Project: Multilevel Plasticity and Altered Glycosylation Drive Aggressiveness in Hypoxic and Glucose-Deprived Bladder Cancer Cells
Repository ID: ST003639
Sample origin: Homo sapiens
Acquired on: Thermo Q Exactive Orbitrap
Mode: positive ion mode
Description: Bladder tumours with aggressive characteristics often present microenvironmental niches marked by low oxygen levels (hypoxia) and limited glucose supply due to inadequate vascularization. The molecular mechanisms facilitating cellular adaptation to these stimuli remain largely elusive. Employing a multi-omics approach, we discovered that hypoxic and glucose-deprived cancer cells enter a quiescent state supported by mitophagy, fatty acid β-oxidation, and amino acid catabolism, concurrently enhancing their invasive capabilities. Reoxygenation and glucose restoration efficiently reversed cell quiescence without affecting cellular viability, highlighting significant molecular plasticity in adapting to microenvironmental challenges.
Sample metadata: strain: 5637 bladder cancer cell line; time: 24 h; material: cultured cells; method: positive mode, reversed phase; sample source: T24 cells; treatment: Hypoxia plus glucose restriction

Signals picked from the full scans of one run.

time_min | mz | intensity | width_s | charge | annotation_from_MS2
0.15 | 125.9864 | 4.7e6 | 40 | - |
0.15 | 99.0142 | 3.7e5 | 28 | - |
0.17 | 163.0389 | 5.6e6 | 12 | - |
0.17 | 158.9614 | 3.3e6 | 40 | - |
0.21 | 143.0396 | 4.1e6 | 42 | - |
0.27 | 113.9665 | 3.5e5 | 8 | - |
0.30 | 120.0238 | 8.3e6 | 42 | - |
0.30 | 148.9770 | 3.5e6 | 19 | - |
0.31 | 84.0814 | 3.9e6 | 42 | - |
0.31 | 90.5265 | 3.0e6 | 42 | - |
0.44 | 128.9509 | 5.4e6 | 42 | - |
0.44 | 102.0135 | 4.5e6 | 42 | - |
0.46 | 113.9640 | 2.0e7 | 40 | - |
0.57 | 130.9665 | 1.1e7 | 42 | - |
0.57 | 99.0142 | 3.7e5 | 10 | - |
0.70 | 147.1128 | 1.8e6 | 5 | - |
0.70 | 130.0864 | 1.6e6 | 5 | - |
0.70 | 156.0768 | 5.6e5 | 5 | - |
0.72 | 175.1190 | 1.2e6 | 8 | - | Arginine, C6H14N4O2 [M+H]+
0.72 | 241.0682 | 9.6e5 | 8 | 1 |
0.72 | 288.9218 | 7.9e5 | 5 | - |
0.72 | 220.9345 | 5.3e5 | 5 | - |
0.72 | 185.1148 | 3.9e5 | 8 | - |
0.72 | 157.0835 | 3.7e5 | 8 | - |
0.75 | 226.9514 | 1.5e7 | 5 | - |
0.75 | 242.9254 | 7.2e6 | 5 | - |
0.75 | 104.1070 | 4.3e6 | 5 | - |
0.75 | 158.9640 | 3.1e6 | 5 | - |
0.75 | 301.1409 | 2.9e6 | 8 | 1 |
0.75 | 155.0678 | 2.2e6 | 7 | 1 |
0.75 | 217.0472 | 2.1e6 | 8 | 1 |
0.75 | 106.9510 | 1.1e6 | 5 | - |
0.75 | 317.1148 | 8.7e5 | 7 | 1 |
0.75 | 304.8943 | 8.4e5 | 7 | - |
0.75 | 136.0734 | 5.9e5 | 8 | - |
0.75 | 239.1617 | 4.2e5 | 8 | - |
0.77 | 122.9247 | 1.2e6 | 4 | - |
0.79 | 104.1074 | 7.0e7 | 5 | 1 |
0.79 | 206.0554 | 1.1e7 | 5 | - | C5H14NNaO4P+
0.79 | 203.0527 | 9.9e6 | 5 | 1 |
0.79 | 222.0292 | 1.8e6 | 4 | - |
0.79 | 90.0556 | 1.6e6 | 4 | - |
0.79 | 219.0266 | 9.2e5 | 4 | - |
0.79 | 137.0710 | 3.5e5 | 5 | - |
0.81 | 184.0734 | 2.0e7 | 7 | 1 | Phosphocholine, C5H15NO4P [M]+
0.81 | 162.1125 | 1.4e7 | 5 | 1 | C7H16NO3+
0.81 | 148.0604 | 8.1e6 | 6 | 1 | glutamic acid, C5H9NO4 [M+H]+
0.81 | 130.0501 | 3.4e6 | 6 | 1 |
0.81 | 192.0243 | 1.4e6 | 5 | - |
0.81 | 170.0424 | 1.3e6 | 4 | - |
0.81 | 126.0221 | 1.1e6 | 6 | - |
0.81 | 134.0449 | 1.0e6 | 8 | - |
0.81 | 80.9485 | 7.8e5 | 5 | - |
0.81 | 169.9859 | 6.1e5 | 5 | - |
0.81 | 178.0087 | 5.8e5 | 5 | - |
0.81 | 102.0555 | 5.4e5 | 8 | - |
0.81 | 258.1100 | 3.8e5 | 5 | - |
0.81 | 207.9983 | 3.6e5 | 4 | - |
0.81 | 96.9223 | 3.5e5 | 4 | - |
0.83 | 132.0769 | 2.4e7 | 12 | - |
0.83 | 84.0814 | 4.8e6 | 6 | 1 |
0.83 | 119.0858 | 1.6e6 | 421 | 1 |
0.83 | 121.0650 | 1.3e6 | 109 | - |
0.83 | 142.9481 | 1.2e6 | 9 | - |
0.83 | 164.9300 | 7.1e5 | 8 | - |
0.83 | 81.0535 | 6.7e5 | 5 | - |
0.83 | 134.1176 | 3.8e5 | 4 | - |
0.86 | 116.0709 | 1.1e7 | 5 | 1 | C5H9NO2 [M+H]+
0.86 | 118.0865 | 5.2e6 | 9 | - |
0.86 | 98.9847 | 1.9e6 | 8 | - |
0.86 | 134.0812 | 6.9e5 | 9 | - |
0.88 | 137.0458 | 1.5e7 | 8 | 1 |
0.88 | 308.0909 | 9.3e6 | 4 | 1 |
0.88 | 122.0967 | 4.0e6 | 5 | - | C8H12N+
0.88 | 159.0278 | 2.7e6 | 4 | 1 |
0.88 | 182.0813 | 1.0e6 | 4 | - |
0.88 | 136.0617 | 9.7e5 | 10 | - |
0.88 | 150.0583 | 9.1e5 | 4 | - |
0.88 | 175.0017 | 8.3e5 | 4 | - |
0.88 | 153.0407 | 8.2e5 | 4 | - |
0.88 | 163.1229 | 7.2e5 | 6 | - |
0.88 | 133.0319 | 4.7e5 | 4 | - |
0.88 | 136.0757 | 4.0e5 | 9 | - |
0.88 | 218.1387 | 3.8e5 | 4 | - |
0.90 | 132.1019 | 2.0e6 | 7 | 1 | C6H14NO2+
0.90 | 217.1046 | 5.0e5 | 8 | - |
0.90 | 128.1436 | 4.3e5 | 7 | - |
0.90 | 136.1121 | 4.0e5 | 7 | - |
0.90 | 86.0971 | 3.8e5 | 5 | - |
0.92 | 111.0920 | 7.7e5 | 446 | - |
0.94 | 115.9578 | 7.4e5 | 9 | - |
0.94 | 130.9331 | 5.3e5 | 20 | - |
0.94 | 111.0236 | 4.9e5 | 5 | - |
0.94 | 171.9595 | 3.9e5 | 13 | - |
0.94 | 156.9841 | 3.6e5 | 9 | - |
0.96 | 172.9564 | 2.9e6 | 14 | 1 |
0.96 | 131.9299 | 2.6e6 | 21 | - |
0.96 | 177.9577 | 1.2e6 | 14 | - |
0.96 | 123.0555 | 1.0e6 | 12 | 1 |
0.96 | 149.9404 | 9.3e5 | 25 | - |
0.96 | 133.9270 | 8.3e5 | 20 | - |
0.96 | 234.9565 | 6.1e5 | 12 | - |
0.96 | 218.9843 | 4.3e5 | 12 | - |
0.96 | 195.9683 | 4.0e5 | 17 | - |
0.96 | 136.0133 | 3.7e5 | 7 | - |
0.99 | 134.0394 | 2.9e6 | 13 | - |
0.99 | 127.9796 | 1.8e6 | 12 | - |
0.99 | 193.9301 | 1.5e6 | 18 | - |
0.99 | 102.0344 | 8.3e5 | 12 | - |
0.99 | 181.9794 | 6.2e5 | 13 | - |
0.99 | 199.9900 | 5.6e5 | 13 | - |
1.01 | 113.9641 | 1.5e7 | 7 | - |
1.01 | 154.9902 | 2.9e6 | 13 | 1 |
1.01 | 110.0205 | 1.7e6 | 12 | - |
1.01 | 111.0237 | 5.6e5 | 12 | - |
1.03 | 143.0396 | 4.1e6 | 13 | 1 |
1.05 | 98.5126 | 5.5e6 | 14 | - |
1.05 | 123.0406 | 6.8e5 | 13 | 1 |
1.05 | 97.5150 | 3.9e5 | 13 | - |
1.07 | 120.0238 | 8.1e6 | 180 | - |
1.07 | 102.0135 | 4.2e6 | 13 | - |
1.07 | 89.5074 | 2.9e6 | 13 | - |
1.07 | 89.0090 | 5.6e5 | 13 | - |
1.09 | 125.9865 | 3.4e6 | 13 | - |
1.09 | 169.9773 | 1.5e6 | 12 | 1 |
1.09 | 155.9742 | 5.2e5 | 79 | - |
1.12 | 146.9613 | 1.3e6 | 18 | - |
1.12 | 144.9821 | 7.1e5 | 14 | - |
1.12 | 224.9484 | 4.3e5 | 16 | - |
1.12 | 111.9848 | 3.9e5 | 13 | - |
1.14 | 128.9509 | 1.2e7 | 18 | 1 |
1.14 | 172.9770 | 2.8e6 | 16 | 1 |
1.14 | 126.9556 | 7.3e5 | 20 | - |
1.14 | 210.9328 | 3.8e5 | 21 | - |
1.14 | 186.9926 | 3.5e5 | 26 | - |
1.16 | 130.9665 | 8.0e6 | 53 | 1 |
1.16 | 112.9563 | 3.8e5 | 44 | - |
1.20 | 163.0389 | 5.6e6 | 457 | - |
1.20 | 148.9770 | 2.7e6 | 10 | 1 |
1.20 | 159.0652 | 8.1e5 | 193 | 1 |
1.20 | 201.0083 | 6.2e5 | 82 | - |
1.20 | 195.0653 | 3.7e5 | 424 | - |
1.23 | 158.9614 | 2.8e6 | 43 | - |
1.23 | 133.0860 | 7.9e5 | 153 | 1 |
1.23 | 102.9707 | 5.2e5 | 43 | - |
1.23 | 158.9722 | 4.9e5 | 53 | - |
1.23 | 127.1119 | 4.0e5 | 395 | - |
1.23 | 125.9612 | 3.8e5 | 20 | - |
1.25 | 141.9586 | 1.4e7 | 49 | 1 |
1.25 | 84.0814 | 3.3e6 | 8 | - |
1.25 | 159.9692 | 2.7e6 | 54 | 1 |
1.25 | 140.9617 | 2.5e6 | 252 | 1 |
1.25 | 103.0394 | 2.0e6 | 23 | 1 |
1.25 | 101.0602 | 1.6e6 | 110 | 1 |
1.25 | 107.9508 | 1.3e6 | 22 | - |
1.25 | 110.0091 | 1.1e6 | 159 | 1 |
1.25 | 128.0195 | 9.1e5 | 57 | 1 |
1.25 | 139.9633 | 8.8e5 | 62 | - |
1.25 | 70.0134 | 8.3e5 | 66 | - |
1.25 | 139.1118 | 7.4e5 | 442 | - |
1.25 | 161.0961 | 5.6e5 | 444 | - |
1.27 | 73.0655 | 1.4e6 | 156 | 1 |
1.27 | 99.0809 | 1.0e6 | 58 | 1 | C6H11O+
1.27 | 109.1016 | 8.9e5 | 400 | 1 |
1.27 | 79.0186 | 7.3e5 | 48 | - |
1.29 | 137.0458 | 3.9e7 | 5 | 1 |
1.29 | 308.0908 | 1.3e7 | 5 | 1 |
1.29 | 123.0555 | 8.0e6 | 5 | 1 | C6H7N2O+
1.29 | 159.0277 | 4.4e6 | 4 | - |
1.29 | 182.0812 | 2.9e6 | 4 | - |
1.29 | 153.0407 | 2.1e6 | 4 | - |
1.29 | 150.0583 | 1.9e6 | 4 | - |
1.29 | 133.0319 | 9.3e5 | 4 | - |
1.29 | 136.0757 | 8.9e5 | 5 | - |
1.29 | 175.0017 | 7.9e5 | 4 | - |
1.29 | 136.0618 | 7.2e5 | 5 | - |
1.29 | 174.0342 | 7.0e5 | 4 | - |
1.29 | 165.0546 | 7.0e5 | 4 | - |
1.29 | 138.0429 | 5.1e5 | 4 | - |
1.29 | 133.0078 | 4.2e5 | 5 | - |
1.29 | 185.9848 | 4.2e5 | 10 | - |
1.29 | 113.0350 | 3.9e5 | 4 | - |
1.36 | 79.0219 | 2.6e6 | 63 | - |
1.36 | 130.0081 | 1.2e6 | 189 | - |
1.44 | 132.1020 | 9.8e6 | 8 | 1 |
1.44 | 86.0971 | 1.6e6 | 12 | - |
1.46 | 163.1229 | 7.6e5 | 41 | 1 |
1.51 | 164.0423 | 5.6e5 | 448 | - |
1.51 | 236.1128 | 4.5e5 | 197 | - |
1.53 | 99.0141 | 3.5e5 | 5 | - |
1.55 | 276.8966 | 5.6e5 | 70 | - |
1.72 | 166.0863 | 1.4e7 | 5 | 1 | C9H12NO2+
1.72 | 120.0810 | 1.3e7 | 5 | 1 |
1.72 | 103.0547 | 5.2e5 | 5 | - |
1.76 | 136.0216 | 2.5e7 | 63 | - |
1.76 | 158.0029 | 7.8e5 | 187 | - |
1.79 | 171.9929 | 2.5e6 | 177 | 1 |
1.79 | 195.1228 | 4.2e5 | 8 | - |
1.81 | 102.0135 | 4.0e6 | 41 | - |
1.81 | 220.1179 | 7.4e5 | 4 | - |
1.85 | 131.9743 | 1.6e6 | 266 | - |
1.87 | 232.1543 | 1.8e6 | 5 | - | CAR 4:0, C11H21NO4 [M+H]+
1.98 | 298.0966 | 1.1e7 | 5 | 1 | C11H15N5O3S [M+H]+
1.98 | 188.0706 | 3.8e6 | 4 | - |
1.98 | 205.0970 | 3.2e6 | 4 | 1 | Tryptophan, C11H12N2O2 [M+H]+
1.98 | 136.0617 | 1.1e6 | 5 | - |
2.00 | 200.0473 | 1.3e8 | 5 | 1 |
2.00 | 154.0418 | 3.5e7 | 5 | 1 | C8H9ClN+
2.00 | 84.0814 | 5.3e6 | 75 | - |
2.00 | 118.0654 | 2.4e6 | 5 | - | C8H8N+
2.00 | 99.0142 | 4.5e5 | 29 | - |
2.04 | 102.0135 | 4.1e6 | 177 | - |
2.04 | 110.5221 | 3.5e5 | 6 | - |
2.06 | 167.1067 | 7.6e5 | 25 | 1 |
2.10 | 174.1853 | 1.2e6 | 11 | 1 |
2.10 | 225.1096 | 4.0e5 | 23 | - |
2.14 | 109.0227 | 4.0e5 | 6 | - |
2.16 | 155.1066 | 6.4e5 | 24 | - |
2.16 | 123.0807 | 3.5e5 | 35 | - |
2.19 | 130.1592 | 4.8e6 | 23 | 1 |
2.25 | 123.1000 | 4.6e5 | 27 | - |
2.27 | 183.1016 | 1.3e6 | 20 | 1 |
2.29 | 113.9703 | 3.7e5 | 36 | - |
2.31 | 122.0967 | 5.3e6 | 29 | - |
2.35 | 511.4720 | 5.2e5 | 8 | 1 |
2.35 | 113.9568 | 3.6e5 | 51 | - |
2.35 | 109.0227 | 3.6e5 | 12 | - |
2.37 | 215.1253 | 5.0e5 | 9 | - |
2.39 | 198.0009 | 4.2e5 | 203 | - |
2.41 | 89.5074 | 4.7e6 | 63 | - |
2.44 | 211.1328 | 3.6e5 | 11 | - |
2.46 | 114.9644 | 5.8e5 | 294 | - |
2.48 | 102.5359 | 3.5e5 | 9 | - |
2.52 | 170.1175 | 2.0e6 | 5 | - |
2.52 | 240.1804 | 8.4e5 | 8 | - | C10H22O5 [M+NH4]+
2.52 | 125.0963 | 4.7e5 | 407 | - |
2.52 | 188.1281 | 3.7e5 | 4 | - |
2.54 | 123.1171 | 9.5e5 | 11 | 1 |
2.54 | 107.0860 | 5.0e5 | 28 | - |
2.54 | 90.0090 | 3.7e5 | 25 | - |
2.54 | 113.9577 | 3.7e5 | 9 | - |
2.56 | 136.0135 | 4.4e5 | 10 | - |
2.58 | 84.0814 | 4.8e6 | 126 | - |
2.58 | 164.1434 | 4.0e5 | 411 | - |
2.62 | 325.2218 | 4.6e5 | 6 | - |
2.62 | 136.0298 | 3.9e5 | 36 | - |
2.62 | 113.9705 | 3.8e5 | 36 | - |
2.64 | 110.5221 | 6.6e5 | 35 | - |
2.69 | 136.0119 | 4.2e5 | 16 | - |
2.71 | 211.1329 | 6.4e5 | 14 | 1 |
2.71 | 109.0228 | 5.8e5 | 9 | - |
2.71 | 153.0910 | 4.0e5 | 41 | - |
2.73 | 179.9903 | 4.3e5 | 215 | - |
2.73 | 230.8899 | 4.1e5 | 245 | - |
2.75 | 113.9640 | 2.2e7 | 136 | - |
2.75 | 89.5074 | 5.2e6 | 29 | - |
2.83 | 143.0490 | 1.4e6 | 10 | - |
2.85 | 165.0911 | 2.5e6 | 9 | 1 | C10H13O2+
2.85 | 116.1073 | 7.2e5 | 17 | - |
2.85 | 131.5413 | 5.4e5 | 9 | - |
2.85 | 267.0539 | 5.3e5 | 9 | - |
2.85 | 308.0803 | 3.9e5 | 10 | - |
2.87 | 137.0597 | 4.4e5 | 372 | - |
2.89 | 251.1851 | 1.3e6 | 7 | 1 |
2.89 | 273.1670 | 4.9e5 | 9 | - |
2.94 | 136.0249 | 6.8e5 | 5 | - |
2.96 | 218.2114 | 8.7e5 | 5 | - |
2.98 | 84.9603 | 9.0e5 | 413 | - |
2.98 | 110.5221 | 7.8e5 | 20 | - |
3.00 | 81.5213 | 4.1e6 | 87 | - |
3.00 | 111.9687 | 1.6e6 | 313 | - |
3.00 | 247.9431 | 1.4e6 | 210 | - |
3.06 | 89.5073 | 5.2e6 | 6 | - |
3.06 | 110.5221 | 7.5e5 | 5 | - |
3.06 | 109.0228 | 6.2e5 | 35 | - |
3.08 | 143.0396 | 1.3e7 | 212 | 1 |
3.16 | 284.0578 | 7.7e5 | 5 | - |
3.16 | 113.9664 | 4.1e5 | 6 | - |
3.19 | 90.0090 | 4.2e5 | 35 | - |
3.20 | 216.1958 | 1.3e6 | 6 | - |
3.20 | 114.9673 | 5.9e5 | 298 | - |
3.22 | 136.0303 | 3.6e5 | 11 | - |
3.31 | 89.5073 | 5.5e6 | 16 | - |
3.31 | 81.5212 | 4.3e6 | 19 | - |
3.41 | 207.1591 | 3.6e5 | 6 | - |
3.43 | 113.9640 | 2.1e7 | 79 | - |
3.43 | 98.5126 | 7.6e6 | 326 | - |
3.43 | 81.5213 | 4.6e6 | 12 | - |
3.43 | 82.5378 | 1.3e6 | 419 | - |
3.47 | 89.5074 | 5.4e6 | 21 | - |
3.47 | 109.0228 | 6.3e5 | 12 | - |
3.47 | 126.9898 | 3.5e5 | 386 | - |
3.52 | 112.9672 | 3.7e6 | 406 | - |
3.58 | 130.1228 | 4.7e5 | 11 | - |
3.60 | 171.1492 | 7.2e5 | 17 | - |
3.60 | 135.0805 | 6.9e5 | 406 | 1 |
3.60 | 163.0753 | 6.0e5 | 12 | - |
3.62 | 81.5212 | 4.1e6 | 5 | - |
3.62 | 90.0089 | 3.5e5 | 7 | - |
3.68 | 231.9709 | 6.7e5 | 195 | - |
3.68 | 97.5149 | 5.3e5 | 310 | - |
3.72 | 109.0227 | 7.4e5 | 9 | - |
3.74 | 89.5073 | 5.6e6 | 10 | - |
3.76 | 110.5221 | 9.2e5 | 42 | - |
3.78 | 219.9483 | 6.0e5 | 195 | - |
3.78 | 203.9760 | 4.6e5 | 195 | - |
3.81 | 81.5213 | 4.3e6 | 14 | - |
3.85 | 212.1645 | 3.7e5 | 6 | - |
3.87 | 246.2427 | 6.3e5 | 6 | - |
3.91 | 98.0141 | 1.4e6 | 424 | - |
3.91 | 287.8886 | 6.7e5 | 235 | - |
3.93 | 89.5073 | 5.7e6 | 13 | - |
3.95 | 244.2058 | 1.5e6 | 7 | 1 |
4.12 | 199.9753 | 5.9e5 | 302 | - |
4.22 | 300.9203 | 4.9e5 | 179 | - |
4.26 | 81.5213 | 4.6e6 | 21 | - |
4.26 | 151.1118 | 3.7e5 | 117 | - |
4.26 | 113.9665 | 3.5e5 | 6 | - |
4.28 | 271.9163 | 1.8e6 | 202 | - |
4.28 | 138.9953 | 1.0e6 | 292 | - |
4.28 | 99.0142 | 5.5e5 | 190 | - |
4.30 | 89.5074 | 5.6e6 | 16 | - |
4.30 | 180.9898 | 7.6e5 | 268 | - |
4.36 | 144.1383 | 8.9e5 | 7 | 1 |
4.36 | 328.9150 | 4.7e5 | 190 | - |
4.39 | 182.9852 | 1.1e7 | 310 | - |
4.39 | 79.0219 | 3.3e6 | 260 | - |
4.39 | 226.1801 | 2.2e6 | 7 | 1 |
4.39 | 244.1907 | 1.6e6 | 7 | 1 | C13H26NO3+
4.47 | 259.8938 | 3.5e5 | 227 | - |
4.49 | 89.5073 | 5.6e6 | 7 | - |
4.49 | 216.1594 | 4.5e5 | 7 | - |
4.51 | 90.0090 | 4.0e5 | 29 | - |
4.53 | 123.0406 | 3.8e6 | 382 | - |
4.53 | 212.0197 | 2.0e6 | 9 | 1 |
4.53 | 286.8917 | 3.9e5 | 234 | - |
4.55 | 89.0089 | 1.0e6 | 371 | - |
4.55 | 188.1070 | 4.8e5 | 811 | - | C12H14NO+
4.55 | 88.5097 | 4.6e5 | 269 | - |
4.59 | 81.5212 | 4.8e6 | 20 | - |
4.59 | 173.1649 | 4.5e5 | 12 | - |
4.59 | 169.1223 | 3.7e5 | 15 | - |
4.61 | 73.5325 | 5.6e5 | 350 | - |
4.70 | 111.0808 | 5.6e5 | 400 | - |
4.70 | 155.9906 | 4.8e5 | 275 | - |
4.72 | 89.5073 | 5.5e6 | 9 | - |
4.74 | 152.9949 | 1.4e6 | 282 | 1 |
4.78 | 274.2738 | 4.9e6 | 9 | 1 |
4.78 | 84.0814 | 4.6e6 | 14 | - |
4.82 | 90.0090 | 3.8e5 | 10 | - |
4.84 | 318.3000 | 2.0e6 | 7 | 1 |
4.84 | 145.0352 | 1.1e6 | 239 | - |
4.84 | 230.2478 | 8.1e5 | 9 | 1 |
4.86 | 113.9640 | 2.0e7 | 117 | - |
4.86 | 89.5074 | 5.6e6 | 11 | - |
4.86 | 143.9968 | 8.9e5 | 432 | - |
4.86 | 109.0228 | 8.0e5 | 72 | - |
4.92 | 154.9902 | 2.2e7 | 290 | - |
4.92 | 110.0204 | 1.3e7 | 282 | - |
4.92 | 90.5265 | 5.0e6 | 417 | - |
4.92 | 81.5212 | 4.8e6 | 10 | - |
4.92 | 112.9788 | 5.2e5 | 379 | - |
4.92 | 97.9693 | 3.6e5 | 337 | - |
4.94 | 125.9864 | 9.9e6 | 402 | - |
4.94 | 82.0145 | 6.5e5 | 371 | - |
4.94 | 91.0281 | 3.9e5 | 395 | - |
4.96 | 136.0132 | 4.6e5 | 37 | - |
4.98 | 183.9887 | 5.8e5 | 269 | - |
5.01 | 151.0353 | 2.0e6 | 396 | - |
5.01 | 155.9935 | 9.5e5 | 284 | - |
5.03 | 136.0315 | 4.1e5 | 28 | - |
5.03 | 82.0229 | 3.7e5 | 341 | - |
5.05 | 110.5221 | 1.1e6 | 154 | - |
5.05 | 109.0228 | 8.0e5 | 32 | - |
5.07 | 301.1408 | 9.1e5 | 160 | - |
5.07 | 136.0297 | 4.3e5 | 25 | - |
5.15 | 158.1539 | 1.3e6 | 10 | 1 |
5.15 | 317.1147 | 3.7e5 | 184 | - |
5.17 | 89.5074 | 5.2e6 | 6 | - |
5.17 | 196.0168 | 3.6e5 | 241 | - |
5.19 | 192.1382 | 6.3e6 | 9 | 1 | C12H18NO+
5.19 | 128.1072 | 1.3e6 | 529 | 1 | C7H14NO+
5.19 | 136.0117 | 4.1e5 | 22 | - |
5.21 | 268.1149 | 1.6e6 | 7 | - |
5.21 | 260.1289 | 1.0e6 | 10 | - |
5.23 | 440.2769 | 4.2e6 | 9 | 1 | LPC 12:0, C20H42NO7P [M+H]+
5.25 | 228.1958 | 8.1e5 | 14 | 1 |
5.27 | 250.1777 | 4.6e5 | 16 | - |
5.30 | 124.0413 | 5.0e5 | 368 | - |
5.31 | 99.0142 | 4.8e5 | 20 | - |
5.34 | 81.5213 | 4.5e6 | 22 | - |
5.34 | 90.0090 | 3.9e5 | 14 | - |
5.42 | 440.2768 | 3.5e7 | 9 | 1 | LPC 12:0, C20H42NO7P [M+H]+
5.42 | 268.1151 | 9.1e6 | 9 | 2 |
5.42 | 104.1074 | 5.4e6 | 9 | 1 |
5.42 | 239.6156 | 5.0e6 | 9 | 2 |
5.42 | 260.1289 | 4.6e6 | 9 | 2 |
5.42 | 467.2368 | 2.1e6 | 8 | 2 |
5.42 | 459.2503 | 1.9e6 | 6 | 2 |
5.42 | 267.6168 | 1.5e6 | 9 | - |
